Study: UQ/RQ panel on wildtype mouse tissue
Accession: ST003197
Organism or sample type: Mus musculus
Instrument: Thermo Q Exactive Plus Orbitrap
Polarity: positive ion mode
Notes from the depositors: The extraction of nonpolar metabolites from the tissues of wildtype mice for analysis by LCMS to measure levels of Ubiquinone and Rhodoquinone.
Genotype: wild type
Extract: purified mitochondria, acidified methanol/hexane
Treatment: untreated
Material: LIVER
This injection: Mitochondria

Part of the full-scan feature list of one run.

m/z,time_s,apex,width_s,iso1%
975.383,31,1.8e5,1,45
769.223,31,1.7e5,1,30
791.205,31,1.3e5,1,-
996.668,31,1.0e5,1,50
760.297,31,7.0e4,1,-
998.682,31,6.3e4,1,45
997.363,31,6.1e4,1,39
775.233,31,1.5e5,1,32
781.251,31,7.5e4,1,-
764.519,38,7.6e4,47,-
742.539,39,1.5e5,27,-
767.541,39,7.2e4,30,-
740.523,39,6.1e4,66,-
743.543,39,7.0e4,28,-
766.538,40,1.6e5,35,-
889.576,43,1.0e5,206,-
627.535,43,1.1e6,181,45
888.568,43,2.2e5,180,-
905.595,44,4.0e5,66,-
907.619,44,6.1e4,16,-
904.591,44,7.7e5,67,-
629.547,44,2.3e5,207,-
906.605,44,1.8e5,179,-
876.558,44,7.3e4,39,-
902.581,44,9.1e4,14,-
804.556,46,9.0e4,41,-
814.544,49,1.0e5,91,-
797.589,53,7.9e4,17,-
751.513,53,2.8e5,1,66
773.485,53,1.9e5,1,47
793.557,55,4.1e5,65,-
708.496,55,1.2e5,3,47
820.589,57,9.2e4,9,45
620.437,58,1.3e5,2,39
792.554,58,8.1e5,65,-
776.572,59,7.9e4,2,48
732.552,60,2.5e5,7,43
651.534,61,9.7e4,108,-
688.521,62,2.6e5,2,41
644.495,64,4.0e5,2,38
600.467,65,2.9e5,2,-
601.462,65,1.3e5,1,-
902.585,67,5.9e4,2,59
902.579,70,6.2e4,19,-
804.585,77,8.7e4,1,-
858.503,80,5.9e4,123,-
717.554,82,7.8e4,3,-
716.550,83,1.9e5,3,-
718.539,83,2.3e5,78,-
672.526,85,2.7e5,3,37
719.542,86,9.8e4,73,-
774.596,94,9.4e4,6,47
790.535,94,2.1e5,86,-
769.557,96,1.5e6,81,-
730.568,97,1.1e5,4,44
791.540,98,1.1e5,79,-
770.561,98,4.6e5,86,-
768.554,101,3.2e6,81,-
686.542,101,1.3e5,3,38
642.515,105,1.4e5,3,39
814.547,129,7.1e4,5,-
812.546,156,2.5e5,4,-
856.589,157,6.4e4,4,52
781.555,157,3.0e5,5,-
832.585,157,2.6e5,6,-
830.568,157,1.3e5,5,53
828.552,157,8.9e4,5,53
619.500,157,6.5e4,4,-
780.552,158,6.3e5,5,-
804.553,158,1.3e5,5,53
833.587,158,1.3e5,6,-
812.529,169,2.7e5,70,-
902.584,169,5.9e4,2,-
902.576,211,6.1e4,37,-
762.609,234,4.0e5,8,12
778.561,235,6.2e4,4,-
758.570,235,4.6e6,13,48
760.584,235,4.3e6,14,43
784.586,235,3.7e6,14,48
786.599,235,2.8e6,13,42
810.601,235,1.8e6,13,48
782.569,235,1.7e6,12,46
806.569,235,1.6e6,12,51
808.585,235,1.3e6,12,45
780.553,235,8.6e5,7,49
832.583,235,4.6e5,10,48
734.570,235,2.7e5,13,44
856.584,235,2.4e5,6,45
756.555,235,2.0e5,14,52
830.567,235,1.8e5,9,51
828.550,235,1.7e5,6,48
804.554,235,1.7e5,6,49
732.555,235,1.6e5,15,-
876.558,235,7.9e4,122,45
818.594,235,6.3e4,14,-
603.534,236,7.7e4,209,43
812.537,237,3.4e5,18,-
625.519,237,1.2e5,103,51
902.574,237,8.7e4,17,50
630.552,237,8.4e4,205,32
885.547,237,6.3e4,110,-
836.537,237,5.7e5,205,55
840.540,237,7.3e4,18,49
744.555,238,4.6e5,18,47
795.576,238,9.7e4,17,-
813.676,238,7.2e4,18,68
746.570,239,2.1e5,16,-
778.574,239,6.0e4,10,-
762.489,239,9.8e5,6,-
763.502,239,5.1e5,9,39
772.584,240,2.3e5,15,42
793.570,240,9.1e4,28,-
774.601,240,8.4e4,20,-
733.561,240,6.3e4,18,-
834.601,241,1.6e6,12,54
770.567,241,4.9e5,15,41
928.773,241,2.1e5,13,61
796.587,241,2.0e5,15,47
794.571,241,2.0e5,15,-
820.594,241,8.6e4,14,44
747.577,241,8.1e4,17,-
902.758,241,8.1e4,13,55
954.792,241,8.1e4,12,63
900.746,241,6.6e4,13,65
872.715,241,6.1e4,12,65
813.541,242,2.0e5,14,52
766.533,242,1.3e5,16,-
752.560,242,9.8e4,14,50
738.507,243,6.4e5,7,46
814.514,244,8.2e4,3,-
634.453,245,1.1e5,14,-
678.479,245,1.1e5,21,47
644.501,245,9.3e4,25,-
750.506,245,6.3e4,10,-
628.196,245,9.4e5,2,56
788.522,245,2.1e5,4,-
714.510,245,8.9e4,6,-
620.436,247,1.2e5,25,40
658.509,247,7.2e4,23,49
708.498,248,1.3e5,25,-
716.547,248,1.0e5,15,43
688.518,248,8.6e4,8,52
600.472,248,7.1e4,24,-
648.390,248,6.1e4,4,-
664.456,248,2.0e5,33,35
722.507,248,1.0e5,12,-
610.623,248,9.9e4,17,42
906.560,248,8.0e4,9,55
686.545,248,7.5e4,8,-
702.533,248,6.3e4,15,-
672.523,249,1.4e5,12,52
700.550,249,7.7e4,12,-
628.500,250,1.3e5,14,-
601.466,250,8.5e4,3,56
642.509,251,1.1e5,15,-
619.459,251,7.8e4,12,73
680.478,252,1.3e5,18,-
606.473,252,6.9e4,13,56
706.521,253,1.2e5,12,73
648.482,253,1.1e5,12,66
612.505,253,7.5e4,15,36
729.418,253,7.1e4,28,40
656.535,253,7.0e4,9,-
794.087,253,6.3e4,12,28
632.485,253,2.2e5,12,39
603.452,253,1.5e5,14,41
641.367,253,1.4e5,27,33
934.569,253,1.4e5,6,58
856.522,253,1.3e5,9,58
677.502,253,1.1e5,12,76
764.558,253,1.0e5,10,71
685.387,253,9.7e4,18,-
736.045,253,7.7e4,12,96
632.395,254,3.9e5,2,-
822.607,254,6.7e4,16,66
693.543,254,6.3e4,11,-
702.215,255,1.1e6,2,67
615.370,255,3.0e5,2,41
607.390,255,1.5e5,3,35
780.590,255,7.1e4,3,-
735.550,255,1.0e5,12,-
674.515,255,6.3e4,8,-
700.542,255,6.3e4,3,-
603.966,256,1.1e5,14,-
681.485,256,6.4e4,16,-
962.632,258,1.9e5,5,64
632.987,258,1.7e5,12,-
656.511,258,1.4e5,4,55
934.613,258,6.3e4,6,-
684.552,258,6.1e4,12,-
719.548,258,2.9e5,10,80
661.508,258,2.7e5,10,73
749.070,258,2.3e5,9,62
701.411,258,6.0e4,17,-
690.527,259,2.9e5,10,76
647.419,259,1.4e5,4,-
685.400,259,1.0e5,14,-
893.710,259,6.5e4,8,-
688.526,259,6.5e4,11,-
695.445,261,4.7e5,2,-
740.498,261,2.7e5,2,-
679.450,261,2.4e6,2,-
724.506,261,7.5e5,2,51
697.475,261,4.8e5,2,-
748.568,261,2.7e5,9,-
716.543,261,8.7e4,4,-
766.509,261,8.5e4,5,58
611.357,261,6.6e4,3,-
776.234,262,8.4e5,2,74
777.590,262,2.5e5,8,78
806.607,262,2.0e5,8,84
835.629,262,1.5e5,7,86
634.446,262,6.2e4,7,-
702.543,262,6.0e4,7,-
663.452,263,2.6e5,29,-
864.652,263,9.0e4,8,84
638.494,263,3.2e5,2,-
684.541,264,6.7e4,7,-
643.443,264,8.4e4,4,-
893.693,266,9.8e4,6,77
627.418,266,9.3e4,4,-
683.536,266,7.3e4,4,-
623.386,266,1.3e5,3,41
710.457,266,9.2e4,3,70
754.517,266,7.4e4,2,-
647.423,267,1.6e6,3,47
649.404,267,9.1e5,3,41
694.460,267,2.7e5,3,-
622.466,267,1.3e5,3,-
620.438,267,8.8e4,29,-
704.410,267,8.1e4,4,-
668.510,267,8.0e4,2,-
614.624,267,7.5e4,22,-
671.383,267,1.3e5,2,-
666.427,267,9.4e4,3,37
810.683,268,6.3e4,4,-
850.253,270,6.3e5,3,83
632.531,270,1.2e5,2,-
730.560,270,1.1e5,6,59
680.612,270,8.8e4,10,53
874.620,270,6.7e4,6,58
738.644,270,6.6e4,9,38
652.595,270,6.2e4,6,36
888.639,271,5.3e5,4,56
712.469,271,2.1e5,2,54
860.606,271,2.0e5,3,70
672.544,271,1.6e5,5,56
738.492,271,1.6e5,4,-
816.623,271,1.6e5,5,62
798.651,271,1.2e5,3,79
695.448,271,9.5e4,3,-
803.603,271,8.9e4,4,-
766.523,271,8.5e4,3,-
852.722,271,6.1e4,6,-
658.542,271,4.2e6,3,48
684.557,271,2.2e6,2,50
830.637,271,8.8e5,4,54
689.509,271,7.4e5,2,47
667.529,271,6.5e5,2,49
835.592,271,5.2e5,4,60
768.533,271,3.0e5,2,-
832.655,271,2.4e5,4,35
740.501,271,2.3e5,2,-
766.657,271,1.8e5,4,-
615.582,271,1.3e5,9,44
749.514,271,1.2e5,4,-
856.653,271,1.1e5,4,-
757.621,271,1.1e5,6,-
804.618,271,1.0e5,4,-
858.669,271,9.3e4,11,-
717.424,271,8.9e4,2,53
802.605,271,8.8e4,4,-
677.490,271,8.7e4,2,-
767.670,271,8.4e4,6,-
821.563,271,8.0e4,3,-
809.562,271,7.7e4,5,-
629.550,271,7.3e4,4,47
885.691,271,6.9e4,11,-
755.612,271,6.6e4,4,-
750.506,271,6.4e4,4,-
859.683,271,6.1e4,6,-
933.701,271,5.9e4,8,80
641.515,272,1.8e6,2,50
617.515,272,1.1e6,2,44
634.543,272,1.1e6,2,48
758.573,272,6.4e5,4,50
760.585,272,5.3e5,4,51
786.600,272,4.7e5,5,53
608.528,272,4.4e5,2,43
784.586,272,4.0e5,2,51
639.496,272,3.9e5,2,-
744.562,272,3.2e5,4,61
603.533,272,2.8e5,10,-
834.592,272,2.7e5,2,-
665.510,272,2.5e5,3,35
895.726,272,2.0e5,5,69
613.480,272,2.0e5,3,59
615.586,272,1.5e5,6,40
601.523,272,1.4e5,4,49
919.719,272,1.4e5,7,-
921.741,272,1.3e5,5,-
897.742,272,1.3e5,6,-
706.508,272,1.3e5,6,-
782.553,272,1.3e5,4,79
893.717,272,1.3e5,9,-
917.699,272,1.2e5,6,-
867.701,272,1.1e5,4,77
813.643,272,1.0e5,6,68
857.662,272,1.0e5,4,-
898.782,272,8.6e4,3,-
701.414,272,8.2e4,13,-
891.683,272,8.2e4,6,-
923.762,272,8.1e4,4,-
943.716,272,8.0e4,6,57
763.525,272,7.5e4,7,49
915.702,272,7.2e4,6,-
743.614,272,7.1e4,6,-
616.578,272,7.0e4,6,-
954.800,272,6.9e4,4,-
933.684,272,6.9e4,6,-
913.717,272,6.9e4,12,73
800.637,272,6.8e4,7,-
717.551,272,6.6e4,14,-
711.563,272,6.5e4,6,-
945.732,272,6.1e4,6,-
628.513,272,6.1e4,7,-
942.716,272,6.0e4,4,-
899.753,272,5.9e4,5,-
607.393,272,9.2e5,2,43
652.451,272,3.2e5,2,48
810.584,272,2.1e5,6,72
937.815,272,1.3e5,4,-
936.748,272,1.2e5,4,-
812.509,272,1.1e5,4,52
712.586,272,1.1e5,6,61
922.762,272,8.4e4,4,-
808.577,272,7.7e4,5,-
750.654,272,7.3e4,7,-
872.752,272,6.1e4,4,-
700.575,273,4.5e5,5,50
714.592,273,3.1e5,4,55
705.526,273,2.3e5,2,-
772.595,273,2.1e5,5,58
818.628,273,1.5e5,4,-
844.649,273,1.3e5,5,58
662.573,273,9.5e4,4,-
920.744,273,8.1e4,3,-
910.738,273,7.5e4,5,-
798.622,273,7.4e4,2,-
916.674,273,7.3e4,7,-
871.702,273,6.5e4,6,-
610.636,274,2.1e5,3,-
624.605,274,1.1e5,8,-
728.606,274,1.1e5,8,73
952.770,274,7.9e4,6,72
752.673,274,7.5e4,8,-
918.728,274,7.4e4,8,-
696.475,274,1.8e5,2,-
679.452,275,2.4e5,4,-
724.508,275,1.6e5,3,-
623.389,275,1.2e5,4,-
621.414,275,7.3e4,5,-
838.629,275,6.6e4,4,-
939.832,275,2.4e5,5,66
604.539,275,1.1e5,6,52
764.672,275,8.6e4,6,-
866.729,275,6.6e4,10,-
733.540,275,6.4e4,4,-
647.460,276,7.5e5,2,44
961.806,276,1.6e5,4,62
908.746,276,9.1e4,5,-
685.409,276,8.9e4,4,-
960.774,276,8.4e4,9,-
693.524,276,7.6e4,3,-
909.720,276,7.2e4,5,-
720.547,276,6.4e4,2,-
791.551,276,6.2e4,12,-
812.631,277,1.4e5,8,-
662.598,277,1.1e5,5,-
610.621,277,8.8e4,4,-
640.575,277,7.3e4,4,-
618.584,277,1.8e5,3,44
600.574,277,1.0e5,4,-
822.716,277,7.5e4,7,52
615.496,279,2.5e5,3,36
644.597,279,2.4e5,3,-
626.589,279,2.3e5,3,48
610.542,279,1.9e5,3,39
719.541,279,1.7e5,4,-
636.557,279,1.4e5,3,52
641.513,279,1.4e5,2,61
720.657,279,7.7e4,2,-
666.588,279,7.2e4,3,-
916.748,279,9.3e4,3,-
800.625,279,8.7e4,3,-
614.632,279,6.6e4,9,-
619.578,279,6.2e4,4,-
810.576,279,6.1e4,4,-
742.626,279,6.0e4,7,-
722.656,279,6.0e4,6,-
